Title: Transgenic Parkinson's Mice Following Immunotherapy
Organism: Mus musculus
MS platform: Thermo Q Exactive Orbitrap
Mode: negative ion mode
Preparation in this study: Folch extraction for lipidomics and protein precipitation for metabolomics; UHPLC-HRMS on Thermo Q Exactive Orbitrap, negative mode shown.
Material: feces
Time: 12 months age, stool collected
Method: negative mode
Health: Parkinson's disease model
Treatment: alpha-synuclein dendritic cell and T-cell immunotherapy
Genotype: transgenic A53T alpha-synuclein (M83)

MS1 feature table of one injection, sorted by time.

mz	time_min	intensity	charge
640.912	8.54	5.0e4	-
249.004	8.54	3.9e4	-
526.868	8.54	3.1e4	-
384.976	8.54	2.3e4	-
838.850	8.54	2.3e4	-
567.902	8.54	2.1e4	-
650.444	8.54	1.9e4	-
292.164	8.54	1.6e4	-
1716.043	8.54	1.5e4	-
505.011	8.54	1.5e4	-
742.540	8.55	5.4e4	1
1210.743	8.55	1.9e4	-
799.519	8.55	1.7e4	-
298.957	8.55	1.7e4	-
1021.483	8.56	4.3e4	1
1157.459	8.56	3.1e4	-
715.847	8.56	1.9e4	-
701.184	8.56	1.9e4	-
811.810	8.56	1.7e4	-
767.109	8.56	1.7e4	-
814.805	8.56	1.7e4	-
863.527	8.56	1.4e4	-
953.496	8.56	2.0e4	-
647.056	8.56	1.6e4	-
248.943	8.57	4.6e4	-
694.524	8.57	2.6e4	-
384.870	8.57	2.2e4	-
1036.759	8.57	1.8e4	-
697.092	8.57	1.5e4	-
316.874	8.57	1.4e4	-
248.998	8.58	4.3e4	-
752.544	8.58	3.7e4	-
521.023	8.58	3.7e4	-
385.007	8.58	3.3e4	-
649.672	8.58	2.8e4	-
248.927	8.58	2.7e4	-
248.990	8.58	2.0e4	-
520.834	8.58	1.9e4	-
520.997	8.58	1.9e4	-
384.991	8.58	1.7e4	-
228.905	8.58	2.5e4	-
663.846	8.58	1.7e4	-
818.525	8.58	1.5e4	-
249.014	8.58	1.4e4	-
504.885	8.59	1.5e4	-
639.127	8.59	1.4e4	-
248.931	8.59	1.8e4	-
226.969	8.61	1.9e4	-
300.068	8.62	2.4e4	-
802.598	8.62	2.3e4	-
410.935	8.63	1.8e4	-
661.135	8.63	1.4e4	-
815.608	8.64	1.4e4	-
520.777	8.66	1.9e4	-
938.793	8.67	3.4e4	-
512.879	8.67	1.7e4	-
678.527	8.67	1.6e4	-
647.119	8.67	1.5e4	-
958.790	8.67	4.2e4	-
792.800	8.67	3.2e4	-
1168.261	8.67	2.1e4	-
1126.781	8.67	2.0e4	-
800.821	8.67	1.6e4	-
1394.719	8.67	1.6e4	-
387.943	8.67	1.4e4	-
1252.728	8.67	1.4e4	-
1094.764	8.68	4.2e4	-
635.892	8.68	4.0e4	-
656.839	8.68	2.7e4	-
363.942	8.68	2.3e4	-
1116.753	8.68	2.1e4	-
1100.781	8.68	2.0e4	-
368.909	8.68	1.9e4	-
811.811	8.68	1.5e4	-
499.918	8.69	6.1e4	-
710.503	8.69	4.8e4	1
500.912	8.69	4.0e4	-
520.798	8.69	3.8e4	-
248.923	8.69	3.7e4	-
1052.776	8.69	3.3e4	-
814.606	8.69	3.1e4	-
598.853	8.69	2.0e4	-
364.937	8.69	1.9e4	-
945.817	8.69	1.8e4	-
696.540	8.69	1.8e4	-
1366.712	8.69	1.7e4	-
749.161	8.69	1.6e4	-
1236.754	8.69	1.6e4	-
1078.786	8.69	1.5e4	-
504.865	8.69	1.4e4	-
917.804	8.69	1.4e4	-
398.886	8.69	4.5e4	-
790.835	8.69	3.7e4	-
1466.719	8.69	3.2e4	-
771.868	8.69	3.0e4	-
812.807	8.69	3.0e4	-
1230.740	8.69	2.9e4	-
1074.767	8.69	2.5e4	-
1169.258	8.69	2.3e4	1
896.819	8.69	2.1e4	-
232.987	8.69	1.9e4	-
605.848	8.69	1.8e4	-
315.877	8.69	1.8e4	-
288.900	8.69	1.7e4	-
942.811	8.69	1.6e4	-
332.935	8.69	1.5e4	-
662.844	8.70	4.1e4	-
248.921	8.70	3.8e4	-
600.813	8.70	3.8e4	-
384.861	8.70	3.2e4	-
613.516	8.70	2.8e4	-
533.867	8.70	2.8e4	-
665.458	8.70	2.1e4	-
1167.259	8.70	1.8e4	-
672.834	8.70	1.8e4	-
805.815	8.70	1.7e4	-
719.860	8.70	1.7e4	-
848.814	8.70	1.6e4	-
654.862	8.71	6.5e4	-
732.793	8.71	4.7e4	-
734.791	8.71	4.6e4	-
676.833	8.71	4.5e4	-
394.889	8.71	3.5e4	-
736.789	8.71	2.7e4	-
1258.743	8.71	2.3e4	-
809.808	8.71	2.2e4	-
816.797	8.71	1.8e4	-
382.911	8.71	1.5e4	-
810.807	8.71	5.6e4	-
636.890	8.71	2.3e4	-
988.794	8.71	2.1e4	-
690.510	8.71	2.1e4	-
940.792	8.71	2.0e4	-
678.830	8.71	2.0e4	-
665.576	8.71	2.0e4	-
723.802	8.71	1.9e4	-
712.839	8.71	1.5e4	-
611.096	8.71	1.5e4	-
424.987	8.71	1.5e4	-
443.898	8.71	1.5e4	-
733.829	8.71	1.4e4	-
600.853	8.72	2.7e4	-
650.925	8.72	2.0e4	-
772.864	8.72	2.0e4	-
384.895	8.72	1.9e4	-
936.794	8.72	1.7e4	-
745.548	8.72	1.6e4	-
521.018	8.72	1.5e4	-
210.884	8.72	1.5e4	-
385.004	8.72	1.4e4	-
452.850	8.72	1.4e4	-
916.800	8.72	5.6e4	-
542.855	8.72	2.2e4	-
934.787	8.72	2.1e4	-
838.641	8.72	1.4e4	-
804.816	8.73	4.3e4	-
664.454	8.73	4.0e4	-
636.828	8.73	1.8e4	-
540.903	8.73	1.5e4	-
638.040	8.73	1.4e4	-
1002.771	8.73	1.4e4	-
1195.772	8.74	3.4e4	1
877.838	8.74	2.8e4	-
248.930	8.74	2.3e4	-
404.881	8.74	1.9e4	-
384.851	8.74	1.7e4	-
806.810	8.74	1.6e4	-
607.543	8.74	1.5e4	-
676.879	8.74	1.4e4	-
730.819	8.74	1.4e4	-
647.056	8.74	1.4e4	-
249.006	8.74	3.0e4	-
521.042	8.74	2.4e4	-
385.019	8.74	2.4e4	-
1188.752	8.74	2.0e4	-
599.872	8.74	1.5e4	-
527.871	8.74	1.4e4	-
675.530	8.75	3.4e4	-
384.998	8.75	2.4e4	-
521.009	8.75	2.1e4	-
390.892	8.75	1.8e4	-
226.990	8.76	2.7e4	-
226.969	8.76	2.2e4	-
656.840	8.76	2.1e4	-
248.996	8.77	3.1e4	-
656.811	8.77	1.4e4	-
505.427	8.78	3.4e4	-
459.422	8.78	2.0e4	-
902.619	8.78	2.2e4	-
834.632	8.80	6.9e4	-
715.573	8.81	5.2e4	1
249.001	8.81	4.0e4	-
385.012	8.81	3.1e4	-
248.993	8.81	2.0e4	-
248.989	8.81	1.6e4	-
835.635	8.82	3.8e4	1
535.510	8.83	2.6e4	-
845.612	8.84	4.8e4	1
886.663	8.84	3.8e4	1
248.917	8.84	3.4e4	-
